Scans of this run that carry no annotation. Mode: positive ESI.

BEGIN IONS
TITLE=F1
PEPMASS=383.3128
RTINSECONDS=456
383.3135 100
381.3312 45
111.0365 9
363.3244 9
145.0401 7
129.0456 6
127.0293 6
128.0311 5
364.3207 5
END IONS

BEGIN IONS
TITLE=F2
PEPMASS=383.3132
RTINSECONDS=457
383.3123 100
381.3308 22
111.0355 8
129.0477 6
363.3226 5
364.3182 4
365.2972 4
END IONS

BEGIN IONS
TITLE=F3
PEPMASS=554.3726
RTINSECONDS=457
554.3701 100
517.3319 6
518.3282 4
551.3754 3
END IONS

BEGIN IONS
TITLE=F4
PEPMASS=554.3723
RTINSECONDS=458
554.3710 100
517.3247 13
551.6299 8
518.3350 6
551.3828 4
END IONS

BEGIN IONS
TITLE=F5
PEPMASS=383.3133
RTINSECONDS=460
383.3134 100
381.3299 24
129.0461 8
111.0356 7
364.3190 5
131.0247 4
348.2848 3
END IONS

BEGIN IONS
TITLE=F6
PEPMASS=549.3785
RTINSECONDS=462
549.3769 100
546.4072 12
547.4130 9
507.3061 5
547.3652 5
230.1116 2
END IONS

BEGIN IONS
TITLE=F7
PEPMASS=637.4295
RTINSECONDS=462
637.4292 100
635.4078 9
635.4509 3
634.3970 3
634.4781 3
END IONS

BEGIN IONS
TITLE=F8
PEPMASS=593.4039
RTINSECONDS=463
593.4033 100
590.4363 10
411.3685 5
591.3881 5
591.3132 3
END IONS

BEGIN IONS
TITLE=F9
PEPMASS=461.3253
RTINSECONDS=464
461.3219 100
458.3536 16
459.3519 6
123.1201 5
END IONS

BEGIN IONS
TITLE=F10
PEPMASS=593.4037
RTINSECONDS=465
593.4041 100
590.4308 13
591.3804 4
411.3652 3
479.3543 3
END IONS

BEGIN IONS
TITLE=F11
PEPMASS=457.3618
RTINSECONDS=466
455.3522 100
421.3456 52
422.3528 22
437.3462 18
439.3554 15
175.1486 14
187.1501 8
403.3406 8
229.1978 7
121.1022 6
283.2049 5
161.1296 5
404.3371 5
135.1139 5
END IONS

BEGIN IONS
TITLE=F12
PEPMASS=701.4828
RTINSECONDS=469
701.4839 100
699.4787 6
184.0742 5
END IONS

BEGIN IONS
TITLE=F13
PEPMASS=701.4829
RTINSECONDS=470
701.4819 100
699.4625 7
128.9531 7
698.4009 6
END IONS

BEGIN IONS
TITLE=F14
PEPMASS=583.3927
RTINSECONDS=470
583.3932 100
523.3369 3
184.8934 3
END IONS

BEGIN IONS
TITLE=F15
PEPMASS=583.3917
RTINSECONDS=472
583.3927 100
580.6736 2
END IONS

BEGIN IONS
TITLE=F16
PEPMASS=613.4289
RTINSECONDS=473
613.4267 100
610.3443 11
611.4189 8
610.4107 7
611.3383 5
583.3977 5
583.8881 4
END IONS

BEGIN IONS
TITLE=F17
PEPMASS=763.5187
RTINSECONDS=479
763.5197 100
761.5417 15
760.5515 7
END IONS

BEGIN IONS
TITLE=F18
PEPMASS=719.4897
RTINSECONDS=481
719.4929 100
717.5062 12
716.4932 4
END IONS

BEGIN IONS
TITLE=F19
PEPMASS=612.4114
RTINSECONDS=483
612.4138 100
609.3412 38
610.3436 24
283.2614 12
284.2586 6
609.4193 5
END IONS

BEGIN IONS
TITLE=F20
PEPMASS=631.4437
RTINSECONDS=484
631.4413 100
629.4695 6
628.4543 5
629.4157 4
628.4069 4
321.2410 3
END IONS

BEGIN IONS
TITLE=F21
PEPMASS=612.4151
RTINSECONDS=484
612.4142 100
609.3397 12
610.3467 6
209.0567 2
269.1413 2
END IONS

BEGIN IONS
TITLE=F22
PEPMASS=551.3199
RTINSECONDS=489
551.3183 100
449.2503 15
477.2456 11
451.2703 7
549.3026 4
450.2537 3
495.2641 3
496.2575 3
478.2426 3
END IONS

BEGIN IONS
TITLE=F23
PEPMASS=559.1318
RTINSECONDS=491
559.1293 100
357.0690 5
515.3147 3
END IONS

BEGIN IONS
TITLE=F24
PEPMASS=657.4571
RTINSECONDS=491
657.4556 100
375.2029 1
653.9366 1
END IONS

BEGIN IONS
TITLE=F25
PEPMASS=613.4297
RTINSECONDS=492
613.4305 100
611.9034 13
611.4014 12
610.3383 3
610.4058 1
END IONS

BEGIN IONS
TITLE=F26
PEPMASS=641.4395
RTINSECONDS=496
641.4368 100
305.1614 7
639.4471 4
639.3945 4
END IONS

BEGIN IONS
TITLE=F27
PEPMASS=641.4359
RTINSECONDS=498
641.4366 100
638.4182 3
639.3536 3
639.4149 3
639.4543 3
305.1519 2
END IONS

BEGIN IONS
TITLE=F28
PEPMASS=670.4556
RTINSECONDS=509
670.4584 100
668.5223 4
668.4453 4
END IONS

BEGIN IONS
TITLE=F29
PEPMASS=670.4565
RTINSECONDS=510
670.4577 100
667.4136 3
668.9333 2
END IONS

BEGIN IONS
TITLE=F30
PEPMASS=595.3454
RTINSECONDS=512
595.3479 100
539.2775 12
465.2047 5
END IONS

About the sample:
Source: Homo sapiens
Instrument: maXis
Preparation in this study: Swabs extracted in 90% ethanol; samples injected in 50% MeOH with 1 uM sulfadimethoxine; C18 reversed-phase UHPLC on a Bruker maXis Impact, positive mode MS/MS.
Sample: clinical group: pregnant; method: C18 RP-UHPLC, positive, Bruker maXis Impact; treatment: before probiotic supplement; material: vaginal swab
Project: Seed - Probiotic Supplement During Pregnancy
